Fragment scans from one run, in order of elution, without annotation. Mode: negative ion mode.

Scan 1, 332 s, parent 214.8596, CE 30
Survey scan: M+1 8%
80.9555 3
102.9336 3
114.9339 18
116.9287 27
125.8730 4
169.1595 9
180.0541 3
197.1178 4
197.8567 100
197.8799 5
214.8595 94

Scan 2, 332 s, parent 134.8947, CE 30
117.9182 1
134.8947 100

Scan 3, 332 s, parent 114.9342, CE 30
97.9313 3
99.9258 2
114.9341 100

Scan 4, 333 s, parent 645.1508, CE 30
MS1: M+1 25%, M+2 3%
78.9590 22
96.9698 4
152.9958 38
171.0065 100
255.2349 4
319.0582 4
339.0610 7
359.0698 7
364.2533 3
378.2684 15
379.0770 6
379.2719 4
399.0821 19
419.0864 12
439.0988 4
459.1000 5
479.1079 11
553.2790 35

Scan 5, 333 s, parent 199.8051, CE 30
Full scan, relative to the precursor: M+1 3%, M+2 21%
99.9259 2
162.8392 54
164.8362 49
199.8051 100

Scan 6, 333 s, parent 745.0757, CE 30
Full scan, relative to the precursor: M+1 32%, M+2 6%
78.9595 4
79.8973 3
100.9334 18
144.9245 4
152.9961 29
171.0068 6
227.2020 4
253.2175 19
255.2332 100
267.2342 7
279.2333 94
281.2489 50
282.2523 8
283.2644 49
284.2685 15
285.2697 4
295.1613 3
539.1267 8

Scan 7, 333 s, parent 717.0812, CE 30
78.9594 3
99.9261 3
100.0405 2
116.9286 73
117.9288 2
152.9960 24
241.2176 13
255.2332 100
256.2365 14
279.2336 2
281.2487 43
282.2529 7
283.2633 2
460.2822 7
670.6295 3
680.6211 5

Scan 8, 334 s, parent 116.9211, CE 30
73.0295 26
99.9259 100

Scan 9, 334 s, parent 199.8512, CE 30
99.9260 4
162.8392 100
164.8362 86
199.8509 41

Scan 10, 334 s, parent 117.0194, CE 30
99.9258 100

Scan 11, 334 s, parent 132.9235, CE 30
100.9337 24
115.9207 100
116.9205 2
132.9234 36

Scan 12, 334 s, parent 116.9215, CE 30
99.9258 100

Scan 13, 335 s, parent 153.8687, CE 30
62.0450 1
112.0404 1
153.8687 100

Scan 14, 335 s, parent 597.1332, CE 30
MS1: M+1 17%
99.9251 41
100.9333 41
103.0407 41
116.9285 71
226.9544 100

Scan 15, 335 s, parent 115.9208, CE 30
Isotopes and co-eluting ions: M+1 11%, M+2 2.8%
99.9258 4
115.9207 100

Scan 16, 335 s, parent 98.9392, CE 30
55.0189 2
71.0137 1
81.9368 1
98.9392 100

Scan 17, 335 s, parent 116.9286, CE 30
73.0295 1
99.9258 2
116.9286 100

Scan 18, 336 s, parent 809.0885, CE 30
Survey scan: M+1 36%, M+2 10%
99.9258 2
100.9337 100
101.9338 2
116.9294 2
144.9236 27
152.9960 5
227.2022 2
255.2337 6
283.2651 3
331.2637 3
583.1323 3

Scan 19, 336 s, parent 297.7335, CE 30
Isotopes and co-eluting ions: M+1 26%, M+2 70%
132.9008 2
134.8948 100
136.8919 35
197.8569 3

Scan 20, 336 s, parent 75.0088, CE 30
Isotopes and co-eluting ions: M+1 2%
72.9931 2
75.0088 100

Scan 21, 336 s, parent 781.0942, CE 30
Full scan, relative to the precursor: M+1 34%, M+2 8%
99.9260 3
100.9338 3
116.9286 100
117.9286 2

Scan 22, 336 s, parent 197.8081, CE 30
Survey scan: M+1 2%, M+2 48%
160.8422 27
162.8392 75
197.8080 100

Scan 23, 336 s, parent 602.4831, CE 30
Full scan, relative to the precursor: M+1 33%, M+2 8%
66.9436 4
116.9286 1
255.2336 2
602.4827 100

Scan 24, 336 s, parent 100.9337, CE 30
99.9257 1
100.9336 100

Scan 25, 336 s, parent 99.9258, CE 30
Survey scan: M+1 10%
83.9313 2
99.9258 100

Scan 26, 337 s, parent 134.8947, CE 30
99.9259 1
117.9179 1
134.8947 100

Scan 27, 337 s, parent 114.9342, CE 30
97.9315 2
99.9260 2
114.9341 100

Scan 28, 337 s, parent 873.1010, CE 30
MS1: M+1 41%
96.9698 4
100.9337 100
101.9338 2
114.0739 3
116.9286 9
144.9234 31
152.9960 8
182.1569 2
335.1556 2
346.9097 2
529.5933 3
646.6166 2

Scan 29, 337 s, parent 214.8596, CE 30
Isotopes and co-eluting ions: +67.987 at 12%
53.9582 3
58.9959 3
114.9342 17
116.9286 27
125.8734 6
197.1186 3
197.8567 93
197.8800 4
214.8593 100

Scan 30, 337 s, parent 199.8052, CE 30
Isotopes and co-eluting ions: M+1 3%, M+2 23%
99.9258 2
162.8392 51
164.8362 48
199.8051 100

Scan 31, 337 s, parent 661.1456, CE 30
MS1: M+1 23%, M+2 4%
78.9591 46
91.1203 23
103.0399 37
152.9964 49
171.0068 48
171.1022 25
214.7487 26
241.2182 60
279.2338 29
291.0299 29
331.0359 61
415.0818 26
435.0828 44
459.0578 27
475.0963 100
495.0978 64

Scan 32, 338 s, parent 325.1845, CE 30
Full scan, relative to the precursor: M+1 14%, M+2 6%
116.9284 1
195.1389 1
208.8253 1
293.2122 1
310.2139 1
325.1841 100

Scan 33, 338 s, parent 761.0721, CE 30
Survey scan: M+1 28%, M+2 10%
100.9341 56
116.9288 45
152.9966 39
226.9531 29
241.2172 54
255.2335 91
267.2339 29
269.2484 67
279.2328 35
281.2489 100

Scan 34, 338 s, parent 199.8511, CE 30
99.9260 5
162.8393 100
164.8363 93
199.8510 36

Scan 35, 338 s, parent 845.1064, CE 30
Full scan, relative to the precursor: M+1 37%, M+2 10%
99.9261 5
100.9337 8
116.9286 100
117.9288 3
144.9238 3

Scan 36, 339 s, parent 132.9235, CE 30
100.9336 24
115.9207 100
116.9205 3
132.9234 36

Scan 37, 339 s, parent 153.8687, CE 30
109.0408 1
153.8688 100

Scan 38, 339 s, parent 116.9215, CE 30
99.9259 100

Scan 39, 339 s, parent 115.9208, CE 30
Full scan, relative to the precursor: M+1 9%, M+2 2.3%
99.9258 5
115.9208 100

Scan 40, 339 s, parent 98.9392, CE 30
55.0190 2
71.0137 1
98.9392 100

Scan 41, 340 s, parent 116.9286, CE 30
99.9258 2
116.9287 100

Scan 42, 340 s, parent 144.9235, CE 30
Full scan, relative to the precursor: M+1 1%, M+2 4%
100.9337 100

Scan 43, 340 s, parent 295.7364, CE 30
132.9001 3
134.8947 100
136.8918 2
171.1027 7
185.1187 6
195.1398 9
226.9410 2
277.2175 21
278.2212 4

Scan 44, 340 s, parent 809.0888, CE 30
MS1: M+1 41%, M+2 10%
100.9337 100
101.9343 3
112.9865 2
116.9288 3
144.9233 25
152.9954 5
226.9342 3
226.9588 5
227.2005 3
241.0137 3
255.2333 8
283.2642 4
331.2635 6

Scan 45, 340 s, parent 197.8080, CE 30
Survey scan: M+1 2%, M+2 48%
160.8422 29
162.8392 75
197.8081 100

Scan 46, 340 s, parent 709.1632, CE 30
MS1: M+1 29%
78.9592 8
116.9289 10
152.9959 13
226.9466 22
227.2019 8
241.2172 100
242.2212 63
255.2329 84
256.2366 67
403.0764 9
411.3814 7
423.0849 11
443.0869 20
463.0914 17
483.0980 9
523.1140 25
543.1176 12
662.6079 13

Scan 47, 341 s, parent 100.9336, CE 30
99.9258 1
100.9336 100

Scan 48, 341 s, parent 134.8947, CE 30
99.9257 1
117.9178 1
134.8947 100

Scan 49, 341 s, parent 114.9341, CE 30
71.0139 1
97.9314 2
99.9258 3
114.9341 100

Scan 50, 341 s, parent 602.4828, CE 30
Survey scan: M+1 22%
66.9436 5
255.2337 2
269.2505 1
602.4827 100

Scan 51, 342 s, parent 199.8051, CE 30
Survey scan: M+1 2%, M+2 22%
99.9256 2
162.8392 54
164.8362 49
199.8051 100

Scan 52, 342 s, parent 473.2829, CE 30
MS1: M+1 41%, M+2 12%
71.9032 1
226.9467 2
325.1830 1
414.6874 1
473.2826 100

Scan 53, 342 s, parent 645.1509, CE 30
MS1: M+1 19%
78.9590 19
122.0667 4
152.9958 40
171.0066 100
199.8532 4
315.0496 6
365.2489 4
378.2659 17
379.2699 6
399.0811 5
419.0878 4
439.0967 3
553.2781 33

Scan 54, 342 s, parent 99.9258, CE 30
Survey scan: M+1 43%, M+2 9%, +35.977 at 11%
41.9987 1
76.8881 1
83.9314 3
99.9258 100

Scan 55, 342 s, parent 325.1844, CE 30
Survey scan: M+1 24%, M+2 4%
325.0821 1
325.1841 100
325.2649 1
325.2850 1

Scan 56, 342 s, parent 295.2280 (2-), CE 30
123.1179 1
132.9002 1
134.8947 16
171.1027 7
195.1391 16
226.9640 1
276.8204 1
277.2175 29
278.2203 1
295.2280 100

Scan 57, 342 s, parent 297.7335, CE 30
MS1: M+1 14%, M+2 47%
88.9965 2
116.9289 2
134.8947 100
135.8950 3
136.8919 39
239.8366 2
279.2253 7
297.7362 3

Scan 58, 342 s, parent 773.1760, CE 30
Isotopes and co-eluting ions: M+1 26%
116.9284 3
152.9959 9
255.2328 5
279.2331 34
280.2365 9
281.2486 100
282.2523 9
283.2642 18
374.2911 3
427.0741 3
447.0822 4
467.0891 5
487.0950 5
507.1008 6
527.1077 4
547.1140 2
567.1205 7
587.1269 6

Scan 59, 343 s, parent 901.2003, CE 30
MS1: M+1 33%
116.9287 42
136.8917 13
152.9959 21
281.2472 13
435.0634 17
455.0673 33
475.0727 54
495.0776 61
515.0874 72
535.0952 74
555.1010 64
575.1057 79
595.1094 68
615.1172 42
635.1233 31
655.1310 82
675.1343 100
695.1447 61

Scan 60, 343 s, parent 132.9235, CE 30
100.9337 24
115.9208 100
116.9208 2
132.9235 37

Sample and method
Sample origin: Lacticaseibacillus casei
Mass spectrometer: Thermo Orbitrap Exploris 120
Preparation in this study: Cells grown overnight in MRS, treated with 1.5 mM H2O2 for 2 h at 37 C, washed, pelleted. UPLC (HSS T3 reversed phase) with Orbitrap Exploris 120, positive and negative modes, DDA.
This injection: time: 2 hours; material: bacterial cells; medium: MRS; dose: 1.5 mM; method: negative ion mode, reversed phase; treatment: hydrogen peroxide oxidative stress; genotype: evolved strain
Project: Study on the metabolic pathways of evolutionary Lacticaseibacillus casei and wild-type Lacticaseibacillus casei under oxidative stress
